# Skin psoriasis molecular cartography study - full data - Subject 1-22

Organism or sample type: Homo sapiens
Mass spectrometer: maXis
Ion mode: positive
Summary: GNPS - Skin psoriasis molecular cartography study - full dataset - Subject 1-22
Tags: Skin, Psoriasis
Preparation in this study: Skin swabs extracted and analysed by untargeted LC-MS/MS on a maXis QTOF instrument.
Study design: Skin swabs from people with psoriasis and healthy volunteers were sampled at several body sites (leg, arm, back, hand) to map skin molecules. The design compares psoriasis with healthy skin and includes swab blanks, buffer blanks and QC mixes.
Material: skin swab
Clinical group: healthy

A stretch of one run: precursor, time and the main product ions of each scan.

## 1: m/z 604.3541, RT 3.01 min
111.0399 : 15
133.0832 : 5
173.0795 : 19
195.1236 : 12
233.1275 : 8
283.1698 : 11
285.1377 : 9
289.1592 : 6
291.0886 : 10
305.1544 : 13
306.1580 : 10
306.9839 : 11
323.0531 : 8
361.0934 : 11
372.9657 : 11
475.2319 : 12
479.1328 : 13
545.3112 : 5
565.9725 : 3
587.3268 : 95
589.3287 : 6
604.3599 : 100

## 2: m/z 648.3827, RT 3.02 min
99.0405 : 8
129.0593 : 16
133.0917 : 26
177.1355 : 11
201.0206 : 14
223.1358 : 12
241.0348 : 20
249.0444 : 24
261.1310 : 11
277.1006 : 15
288.7867 : 12
307.1660 : 7
311.7688 : 12
331.1767 : 16
333.0573 : 9
334.1423 : 15
350.1341 : 9
363.2068 : 9
375.0746 : 11
383.1443 : 7
442.8399 : 12
471.0552 : 13
547.3288 : 14
548.8371 : 9
607.8133 : 15
631.3524 : 41
632.3633 : 34
648.3737 : 100

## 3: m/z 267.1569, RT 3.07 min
138.9921 : 4
180.1158 : 3
189.0970 : 3
204.0810 : 1
219.1009 : 2
227.0598 : 3
237.1086 : 3
249.1109 : 22
249.1867 : 3
250.1186 : 3
250.1552 : 3
250.2066 : 2
252.0919 : 1
259.0989 : 2
267.1562 : 100

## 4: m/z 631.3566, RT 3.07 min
89.0575 : 8
111.0463 : 10
155.0698 : 12
161.1215 : 8
195.1340 : 16
209.9432 : 8
215.0655 : 9
239.1527 : 11
242.0853 : 18
243.0517 : 9
243.9003 : 8
244.0782 : 10
261.1292 : 13
281.0616 : 9
300.9388 : 15
305.1579 : 12
349.1975 : 14
379.1846 : 10
513.1368 : 11
514.2136 : 12
525.2993 : 9
543.3128 : 9
587.3181 : 12
587.3562 : 10
613.3039 : 11
625.5104 : 10
629.3210 : 11
631.3593 : 100

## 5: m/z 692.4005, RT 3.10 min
95.0500 : 16
133.0851 : 19
155.0633 : 25
213.1149 : 17
235.0639 : 13
261.1378 : 14
305.1650 : 8
321.1206 : 7
331.0111 : 13
367.1186 : 9
373.9628 : 14
438.9575 : 7
456.0299 : 15
473.0102 : 6
508.1087 : 12
559.1199 : 5
591.1691 : 8
622.0281 : 49
659.2020 : 9
675.3900 : 56
676.3954 : 4
692.4101 : 100

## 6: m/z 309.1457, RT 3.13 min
109.0619 : 10
183.0562 : 9
185.0927 : 7
220.1394 : 10
221.0513 : 9
225.1163 : 8
239.9851 : 8
291.1339 : 12
291.2632 : 7
292.1291 : 9
309.1472 : 100

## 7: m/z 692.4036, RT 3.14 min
87.0356 : 4
89.0600 : 4
111.0423 : 6
133.0862 : 11
155.0692 : 6
171.0626 : 3
173.0826 : 3
179.0724 : 3
191.0701 : 3
243.1253 : 3
254.9405 : 3
261.1288 : 3
283.1765 : 3
285.1278 : 3
371.2251 : 3
481.2440 : 3
548.2214 : 3
571.0693 : 2
596.1807 : 2
597.2867 : 3
602.1624 : 3
622.0463 : 4
628.0158 : 3
631.3463 : 3
675.3812 : 15
676.3758 : 9
678.4041 : 3
692.4101 : 100

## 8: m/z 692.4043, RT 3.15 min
89.0550 : 5
99.0477 : 7
111.0412 : 4
117.0929 : 3
129.0585 : 5
133.0849 : 16
155.0691 : 7
173.0781 : 4
175.0961 : 3
177.1104 : 6
178.1177 : 4
195.1239 : 3
199.0876 : 5
199.1082 : 4
218.9223 : 5
275.1393 : 4
283.1907 : 3
350.1966 : 4
376.2149 : 3
381.1082 : 4
422.2480 : 3
429.1662 : 3
587.3559 : 3
622.0252 : 3
675.3828 : 24
676.3860 : 13
676.4286 : 4
692.4077 : 100

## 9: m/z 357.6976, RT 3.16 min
89.0610 : 89
99.0454 : 84
111.0382 : 30
115.0372 : 70
129.0476 : 66
133.0965 : 90
137.1158 : 100
155.0691 : 69
187.0557 : 41
191.1400 : 67
198.0803 : 60
199.1028 : 84
199.1773 : 16
216.1237 : 56
217.0990 : 62
230.1129 : 85
241.0998 : 37
285.1855 : 58
287.1176 : 62
303.1001 : 18
303.1440 : 89
306.1576 : 56
322.0764 : 73
347.1717 : 67
353.8772 : 49
355.2901 : 67

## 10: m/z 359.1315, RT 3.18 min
87.0470 : 4
89.0615 : 8
113.0615 : 4
133.0887 : 10
199.0962 : 5
243.1089 : 2
267.0844 : 1
269.0890 : 6
272.0757 : 6
306.1609 : 7
313.1241 : 12
314.1296 : 3
336.4101 : 4
336.9346 : 3
357.1509 : 3
359.1327 : 100

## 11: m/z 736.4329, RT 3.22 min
89.0572 : 6
125.0552 : 8
131.0650 : 7
132.0732 : 7
133.0873 : 30
151.0765 : 7
153.0537 : 7
173.0940 : 7
175.0975 : 15
177.1183 : 20
178.1119 : 9
229.0679 : 7
243.1200 : 15
287.0609 : 6
326.1345 : 11
351.1156 : 8
371.2187 : 8
375.2094 : 9
389.0363 : 9
443.1626 : 9
525.2858 : 6
549.0895 : 6
587.3289 : 6
607.3256 : 9
650.9404 : 7
719.4010 : 38
720.4020 : 9
736.4316 : 100

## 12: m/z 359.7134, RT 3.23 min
89.0599 : 36
90.0617 : 12
133.0885 : 100
155.0664 : 28
176.9833 : 18
177.1146 : 46
195.0842 : 14
195.1279 : 18
217.1152 : 15
221.1433 : 38
227.0832 : 10
233.0595 : 15
237.1418 : 15
243.0501 : 10
244.8715 : 18
251.0715 : 23
260.0431 : 17
261.1376 : 18
271.0172 : 16
271.0813 : 13
276.1594 : 15
277.0992 : 30
289.0938 : 13
299.1127 : 15
300.1102 : 15
313.1410 : 9
321.1245 : 10
349.1864 : 11

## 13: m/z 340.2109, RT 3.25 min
89.0611 : 36
133.0866 : 100
175.1096 : 12
177.1133 : 47
189.9964 : 12
195.1214 : 22
199.1287 : 22
209.0709 : 21
265.1583 : 18
280.1778 : 21
309.1951 : 19
323.1471 : 16
327.2010 : 27

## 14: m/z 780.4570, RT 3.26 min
112.0524 : 14
125.0617 : 11
133.0878 : 29
165.0219 : 9
175.0891 : 11
177.1152 : 20
241.1022 : 7
249.1145 : 9
303.0077 : 9
305.1563 : 8
332.1768 : 8
349.1926 : 9
375.1935 : 9
402.1792 : 8
420.2200 : 8
439.2846 : 9
497.1041 : 9
545.9399 : 8
562.9682 : 8
587.3054 : 9
601.1831 : 7
604.2113 : 8
676.3962 : 7
695.0030 : 8
763.4315 : 19
764.4329 : 11
765.4227 : 8
780.4573 : 100

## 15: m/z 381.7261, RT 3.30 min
89.0622 : 28
113.0993 : 37
133.0697 : 30
133.0876 : 93
155.0659 : 22
165.0596 : 30
173.0547 : 35
177.1112 : 100
178.1176 : 19
195.1159 : 17
207.0516 : 20
221.0732 : 21
221.1391 : 44
234.0903 : 18
239.1471 : 27
240.1142 : 18
251.0797 : 29
257.0723 : 23
270.9550 : 15
302.0666 : 22
327.2126 : 33
345.1436 : 18
360.2751 : 19
363.7292 : 19
379.4492 : 6

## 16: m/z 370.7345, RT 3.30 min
89.0628 : 18
133.0846 : 100
133.1152 : 4
134.0892 : 11
177.1127 : 47
177.1843 : 6
187.1395 : 10
195.1482 : 4
219.1207 : 20
221.1370 : 33
225.0250 : 12
243.1196 : 15
281.1151 : 11
306.9788 : 14
309.1967 : 23
310.1039 : 13
316.1665 : 7
327.2063 : 11
328.2014 : 5
341.2371 : 22
343.1833 : 14
354.0797 : 13
362.2230 : 33
363.2239 : 19
368.2030 : 11

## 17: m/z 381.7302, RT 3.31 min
87.0450 : 23
89.0633 : 22
133.0840 : 100
154.0757 : 13
166.0888 : 30
177.1130 : 87
188.1106 : 44
189.0430 : 34
194.0804 : 13
196.0960 : 33
207.0570 : 17
221.1391 : 27
222.1521 : 18
251.0896 : 22
271.9217 : 12
275.1477 : 30
277.1039 : 15
283.1737 : 20
285.1673 : 20
293.1808 : 22
321.1345 : 16
327.1933 : 12
348.1792 : 16
355.2402 : 22
362.2277 : 22
363.0862 : 12
371.2446 : 21
373.1656 : 13

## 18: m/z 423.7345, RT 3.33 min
89.0610 : 21
111.0402 : 14
133.0848 : 100
177.1155 : 36
191.0985 : 25
199.0973 : 19
206.1308 : 22
230.1129 : 18
241.1617 : 16
244.1357 : 15
248.0949 : 18
252.1276 : 19
257.1538 : 15
273.1047 : 18
287.1428 : 37
288.1604 : 19
308.0459 : 14
309.1877 : 19
331.1919 : 18
339.0586 : 19
347.1685 : 18
375.2081 : 16
384.9991 : 15
393.2062 : 18
404.2429 : 49
409.1757 : 21
415.2325 : 23
423.7376 : 20

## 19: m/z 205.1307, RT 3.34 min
147.0802 : 8
167.0076 : 7
178.1266 : 7
188.1104 : 12
190.1157 : 14
205.1338 : 100

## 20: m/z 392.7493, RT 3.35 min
89.0570 : 24
90.0616 : 25
133.0872 : 100
147.0658 : 12
149.0186 : 13
175.0968 : 20
177.1090 : 96
178.1168 : 51
207.1213 : 19
221.1399 : 9
237.0535 : 18
240.0320 : 9
248.9120 : 18
249.1362 : 12
261.1296 : 23
296.9306 : 12
307.8928 : 10
335.1725 : 16
345.2263 : 18
353.2183 : 20
358.2307 : 16
359.1963 : 13
366.3385 : 16
372.1346 : 19
373.3763 : 18
374.1508 : 12
390.1707 : 9
391.1148 : 8

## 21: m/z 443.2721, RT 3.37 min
83.0471 : 30
89.0602 : 54
129.0524 : 16
133.0860 : 100
173.0733 : 17
187.0303 : 24
195.1274 : 14
199.0916 : 20
203.0751 : 17
219.1188 : 20
221.1276 : 14
239.1493 : 14
243.1178 : 14
287.1507 : 15
296.1522 : 31
309.1082 : 14
325.1964 : 14
327.1970 : 16
341.2340 : 16
371.1454 : 16
385.2311 : 15
389.1982 : 13
393.2026 : 16
435.2191 : 21
436.2223 : 34
437.2282 : 62
438.2080 : 14
441.1781 : 17

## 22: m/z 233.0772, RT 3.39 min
86.0975 : 8
209.1059 : 7
233.0791 : 100

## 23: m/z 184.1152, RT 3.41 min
103.0559 : 42
103.0758 : 20
113.9649 : 46
156.1400 : 82
157.1400 : 10
161.1064 : 80
163.1251 : 51
166.9969 : 53
184.1148 : 100

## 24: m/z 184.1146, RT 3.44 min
97.9675 : 11
117.9837 : 5
125.0579 : 14
131.9718 : 4
133.0970 : 12
141.9555 : 17
143.0889 : 9
156.1458 : 7
161.0988 : 48
161.9692 : 9
162.1062 : 13
179.1115 : 32
184.1160 : 100

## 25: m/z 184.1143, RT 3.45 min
117.0605 : 8
131.9758 : 11
145.1051 : 14
156.1355 : 11
157.1426 : 8
159.9701 : 7
161.0984 : 20
163.1165 : 15
167.1011 : 10
179.1102 : 14
179.7786 : 3
180.1097 : 12
184.1162 : 100

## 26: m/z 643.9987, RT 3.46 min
181.0858 : 86
199.0589 : 80
200.9848 : 44
276.0280 : 100
339.9303 : 72
341.9649 : 23
353.0463 : 69
391.2058 : 53
392.0941 : 63
392.9817 : 47
419.9647 : 69
492.2543 : 70
551.1169 : 55
575.9512 : 38
580.8375 : 45
582.7697 : 64
587.2278 : 45
587.9984 : 59

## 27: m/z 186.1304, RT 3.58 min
127.0927 : 16
128.0918 : 13
145.1042 : 10
157.0204 : 8
163.1136 : 100
164.1255 : 11
169.1225 : 9
181.1263 : 20
182.1240 : 10
186.1286 : 76

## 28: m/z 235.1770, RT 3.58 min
86.0821 : 51
86.0990 : 100
132.0696 : 61
199.0271 : 64
216.1124 : 18

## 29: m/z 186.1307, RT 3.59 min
85.1005 : 7
89.0437 : 11
99.0593 : 4
128.0953 : 14
128.9464 : 9
163.1138 : 100
163.9676 : 7
167.0987 : 16
179.9738 : 3
181.1283 : 11
181.9756 : 8
186.1287 : 58

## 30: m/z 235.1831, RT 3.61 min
81.0328 : 3
86.0976 : 13
210.8949 : 2
230.0111 : 3
235.1810 : 100

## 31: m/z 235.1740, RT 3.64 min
86.0956 : 100
125.0598 : 21
126.0287 : 26
147.0312 : 33
168.0310 : 13
176.0871 : 31
189.0442 : 33
191.0799 : 37
211.9311 : 33
217.1103 : 67
217.1403 : 24
228.9870 : 37

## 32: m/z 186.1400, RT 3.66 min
118.9425 : 8
127.0736 : 8
127.0878 : 9
142.9781 : 4
145.1064 : 17
163.1158 : 100
164.1203 : 24
180.0171 : 8
181.1233 : 27

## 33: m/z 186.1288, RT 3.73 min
83.0868 : 10
93.0715 : 24
95.0147 : 7
107.0520 : 6
127.0923 : 17
145.1014 : 7
146.1130 : 6
151.1091 : 7
163.1167 : 100
164.1169 : 9
168.1510 : 8
181.1255 : 31
182.1270 : 6
186.1320 : 53

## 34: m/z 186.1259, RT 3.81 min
79.0199 : 8
127.0955 : 9
129.0737 : 5
135.0809 : 11
145.1040 : 15
155.0703 : 6
162.8743 : 4
162.9776 : 5
163.1150 : 100
163.9465 : 7
164.1155 : 18
165.1096 : 7
167.1147 : 10
169.0138 : 6
180.0173 : 4
181.1241 : 35
182.1222 : 6
186.1285 : 64

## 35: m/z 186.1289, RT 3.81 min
77.0220 : 2
94.0312 : 5
107.0521 : 5
128.1018 : 7
144.9873 : 5
145.1035 : 6
163.1159 : 100
164.1201 : 5
181.1255 : 25
182.1262 : 4
186.1310 : 60

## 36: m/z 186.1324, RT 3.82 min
75.0249 : 6
79.0180 : 2
83.0822 : 8
90.0365 : 5
105.9375 : 5
111.0812 : 4
145.1028 : 11
152.0480 : 5
161.1058 : 8
163.1157 : 100
164.1164 : 11
166.0209 : 6
167.1378 : 5
179.9733 : 4
181.0141 : 4
181.1248 : 28
182.1325 : 7
186.1311 : 84

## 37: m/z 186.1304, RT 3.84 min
103.0585 : 10
118.0328 : 6
121.0685 : 9
127.0925 : 20
163.1156 : 100
164.1177 : 25
165.1158 : 11
181.1230 : 26
181.9505 : 7
186.1290 : 95

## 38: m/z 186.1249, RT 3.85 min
105.9351 : 6
127.0969 : 10
144.9186 : 4
145.1051 : 10
145.8745 : 3
146.1049 : 3
161.0775 : 5
163.1137 : 100
164.1148 : 6
181.1288 : 20

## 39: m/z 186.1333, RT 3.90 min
97.0423 : 7
107.0562 : 5
145.1103 : 3
147.0966 : 6
161.0920 : 4
163.1149 : 100
164.1147 : 6
165.1029 : 4
169.1033 : 6
181.1238 : 43
183.1234 : 13
186.1308 : 65

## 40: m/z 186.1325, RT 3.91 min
79.0226 : 14
89.0412 : 6
91.0434 : 7
96.0870 : 7
99.0614 : 12
107.0533 : 7
117.0771 : 3
127.0958 : 19
145.1039 : 7
159.0873 : 6
163.1155 : 100
164.1171 : 24
181.1241 : 41
181.9593 : 3
186.1317 : 40

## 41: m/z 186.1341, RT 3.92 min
89.0422 : 6
93.0401 : 5
107.0490 : 5
127.0985 : 3
128.1006 : 6
128.9459 : 5
139.0753 : 6
145.1070 : 4
156.9333 : 5
159.0056 : 4
163.1150 : 100
164.1172 : 20
165.1112 : 5
171.0981 : 3
181.1265 : 20
186.1330 : 65

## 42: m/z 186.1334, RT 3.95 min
75.0199 : 8
89.0408 : 8
99.0629 : 7
100.0632 : 4
107.0528 : 5
113.0588 : 4
127.0946 : 29
145.1097 : 7
146.9595 : 5
155.9732 : 2
163.1158 : 100
164.1204 : 26
165.1171 : 4
180.0164 : 9
181.1270 : 65
181.9517 : 3
182.1178 : 2
186.1311 : 93

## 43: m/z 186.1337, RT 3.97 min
75.0284 : 6
79.0168 : 4
127.0900 : 10
145.1041 : 33
163.1179 : 100
164.1232 : 7
165.0019 : 5
181.1235 : 36
186.1309 : 63

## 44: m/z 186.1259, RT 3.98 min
91.0566 : 4
97.1012 : 4
99.0667 : 9
127.0922 : 6
145.1022 : 7
146.0999 : 4
162.0045 : 7
163.1156 : 100
164.1115 : 11
181.1259 : 15
182.1246 : 7
186.1299 : 76

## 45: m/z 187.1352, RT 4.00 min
75.0251 : 4
99.0648 : 4
107.0514 : 6
121.0702 : 6
123.0573 : 3
127.0945 : 7
128.0935 : 4
145.1059 : 13
146.1046 : 6
147.0996 : 4
155.9703 : 4
163.1156 : 100
163.9701 : 3
164.1184 : 8
165.1091 : 7
177.0213 : 4
181.1261 : 26
182.1306 : 3
183.0829 : 4
187.1321 : 13

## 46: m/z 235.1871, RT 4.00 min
86.0978 : 100
175.1259 : 41
194.9347 : 31
210.9519 : 86

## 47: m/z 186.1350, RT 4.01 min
99.0614 : 12
127.0927 : 19
128.0896 : 5
145.1097 : 23
152.1953 : 5
163.1150 : 100
163.1576 : 5
164.1214 : 8
165.1136 : 2
181.1266 : 20

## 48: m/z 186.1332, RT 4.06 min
93.0362 : 6
97.0420 : 16
107.0542 : 5
109.0631 : 8
121.0706 : 6
127.0931 : 6
145.0670 : 5
145.1055 : 11
163.0574 : 5
163.1158 : 100
164.1198 : 18
169.1611 : 6
177.0130 : 8
180.0171 : 7
181.1246 : 40
182.1227 : 10
186.1309 : 99

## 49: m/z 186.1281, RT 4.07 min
75.0245 : 3
93.0400 : 3
99.0621 : 4
103.0543 : 4
117.0728 : 5
121.0655 : 3
127.0933 : 6
128.0931 : 4
141.0008 : 4
142.0909 : 3
145.1059 : 13
163.1151 : 100
164.1174 : 18
177.0164 : 2
181.0217 : 4
181.0706 : 2
181.1289 : 34

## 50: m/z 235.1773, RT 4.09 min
86.0988 : 100
87.0961 : 43
95.0864 : 33
173.0835 : 43
221.0753 : 52

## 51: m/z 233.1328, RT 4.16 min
86.0975 : 27
91.0534 : 40
151.9373 : 9
155.0879 : 49
195.9703 : 20
202.0779 : 27
233.1335 : 100
